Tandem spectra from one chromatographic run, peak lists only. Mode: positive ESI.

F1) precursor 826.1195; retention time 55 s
188.071 | 26; 189.075 | 3; 205.097 | 15; 622.029 | 100; 623.031 | 15

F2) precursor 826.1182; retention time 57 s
188.071 | 27; 189.073 | 3; 205.097 | 14; 622.028 | 100; 623.030 | 14

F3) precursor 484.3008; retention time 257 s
110.073 | 10; 156.078 | 15; 438.293 | 20; 439.287 | 8; 466.300 | 7; 484.303 | 100

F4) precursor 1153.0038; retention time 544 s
147.076 | 49; 184.074 | 13; 260.160 | 100; 377.219 | 15; 501.307 | 23; 664.372 | 20; 664.818 | 20; 665.325 | 21; 730.377 | 33; 730.877 | 26; 786.917 | 37; 787.418 | 32; 787.916 | 21; 843.453 | 29; 843.960 | 31; 844.465 | 18; 900.000 | 29; 900.506 | 31; 935.521 | 51; 936.015 | 33; 936.510 | 21; 992.058 | 22; 992.566 | 28; 1048.603 | 17; 1049.104 | 18; 1049.615 | 16; 1105.146 | 13; 1105.642 | 15

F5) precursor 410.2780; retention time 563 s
98.984 | 3; 108.082 | 3; 124.999 | 11; 184.074 | 100; 185.076 | 6; 206.192 | 22; 234.224 | 9; 264.269 | 24; 265.269 | 6

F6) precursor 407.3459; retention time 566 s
86.096 | 4; 125.000 | 11; 184.073 | 100; 264.269 | 45; 265.269 | 7

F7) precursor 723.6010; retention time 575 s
184.073 | 23; 185.075 | 3; 186.077 | 1; 282.279 | 2; 310.306 | 1; 339.290 | 1; 361.270 | 2; 720.580 | 2; 721.591 | 1; 723.601 | 100

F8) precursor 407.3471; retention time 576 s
86.099 | 5; 125.001 | 8; 184.074 | 100; 185.076 | 5; 264.268 | 54; 265.272 | 15

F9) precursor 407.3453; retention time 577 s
124.999 | 6; 184.073 | 100; 185.077 | 6; 264.269 | 60; 265.273 | 12

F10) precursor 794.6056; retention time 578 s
146.981 | 4; 184.073 | 100; 185.077 | 7; 352.284 | 3; 605.551 | 17; 606.553 | 40; 607.558 | 10; 735.527 | 7; 736.533 | 3; 794.602 | 10

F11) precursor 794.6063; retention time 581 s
146.982 | 4; 184.073 | 100; 185.074 | 8; 186.078 | 5; 605.551 | 14; 606.554 | 43; 607.560 | 10; 735.532 | 5; 794.600 | 9

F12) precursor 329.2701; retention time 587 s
81.059 | 5; 86.095 | 6; 124.999 | 29; 184.073 | 100; 185.076 | 8; 208.205 | 73; 209.209 | 13; 284.296 | 8; 327.342 | 11

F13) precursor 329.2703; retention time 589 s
86.098 | 8; 109.102 | 3; 125.000 | 23; 184.073 | 100; 185.076 | 11; 208.206 | 69; 209.209 | 9; 284.297 | 4; 326.340 | 10; 327.346 | 30

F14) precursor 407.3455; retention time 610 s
82.069 | 4; 124.999 | 12; 184.073 | 100; 185.076 | 6; 264.225 | 3; 264.269 | 59; 265.271 | 14

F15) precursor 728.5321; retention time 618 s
184.073 | 100; 185.076 | 5; 263.237 | 4; 294.317 | 4; 307.300 | 6; 337.274 | 48; 338.277 | 13; 339.289 | 13; 340.291 | 4; 392.292 | 8; 585.489 | 17; 586.494 | 10; 587.538 | 5; 591.570 | 5

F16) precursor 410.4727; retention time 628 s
184.073 | 17; 242.280 | 3; 264.269 | 4; 265.274 | 2; 410.472 | 100

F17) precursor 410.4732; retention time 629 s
125.001 | 2; 184.073 | 12; 186.078 | 1; 264.269 | 3; 265.272 | 3; 410.472 | 100

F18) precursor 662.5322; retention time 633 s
206.189 | 13; 208.206 | 65; 209.210 | 6; 312.325 | 3; 336.325 | 18; 337.329 | 5; 500.482 | 4; 502.499 | 80; 503.501 | 24; 504.508 | 6; 520.510 | 100; 521.513 | 40; 522.516 | 6; 600.481 | 8; 644.521 | 4

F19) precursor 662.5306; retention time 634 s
121.101 | 3; 191.179 | 4; 206.192 | 7; 208.205 | 56; 209.210 | 10; 336.326 | 20; 337.330 | 6; 500.484 | 4; 502.498 | 78; 503.502 | 25; 504.504 | 5; 520.511 | 100; 521.514 | 38; 522.515 | 7; 600.474 | 7; 643.521 | 3

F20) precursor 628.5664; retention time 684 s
133.107 | 6; 242.242 | 6; 245.228 | 6; 264.269 | 5; 294.283 | 6; 363.301 | 8; 365.320 | 8; 369.314 | 12; 383.332 | 6; 399.326 | 5; 458.440 | 23; 459.444 | 7; 484.492 | 6; 500.482 | 54; 501.485 | 31; 502.480 | 7; 560.501 | 12; 592.550 | 25; 593.553 | 20; 594.559 | 8; 610.560 | 54; 611.563 | 19; 628.566 | 100

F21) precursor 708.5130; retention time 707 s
439.204 | 9; 495.267 | 59; 496.268 | 17; 497.271 | 4; 551.329 | 87; 552.333 | 29; 553.334 | 5; 607.391 | 100; 608.395 | 43; 609.400 | 9; 663.455 | 90; 664.458 | 43; 665.458 | 8; 708.509 | 5

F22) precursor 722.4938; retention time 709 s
439.203 | 4; 495.268 | 18; 496.270 | 7; 551.329 | 22; 552.336 | 9; 607.391 | 24; 608.393 | 10; 663.454 | 19; 664.457 | 8; 685.436 | 100; 686.439 | 30

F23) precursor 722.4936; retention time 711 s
495.268 | 21; 496.259 | 5; 551.327 | 25; 552.333 | 9; 607.388 | 24; 608.397 | 18; 663.460 | 15; 664.452 | 10; 685.437 | 100; 686.442 | 27

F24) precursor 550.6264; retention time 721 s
549.497 | 5; 550.490 | 7; 550.631 | 100

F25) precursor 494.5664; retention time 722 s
493.233 | 6; 494.566 | 100

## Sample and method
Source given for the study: food metagenome
Mass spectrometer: maXis
Study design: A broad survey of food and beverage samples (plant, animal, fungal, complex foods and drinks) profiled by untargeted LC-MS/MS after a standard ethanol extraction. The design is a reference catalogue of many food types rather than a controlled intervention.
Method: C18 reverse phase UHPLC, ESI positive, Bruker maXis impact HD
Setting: solid material, frozen
Extract: ethanol-water (19:1)
Material: Worm
Project: GFOP - Food - Beverage - Data set 1
Accession: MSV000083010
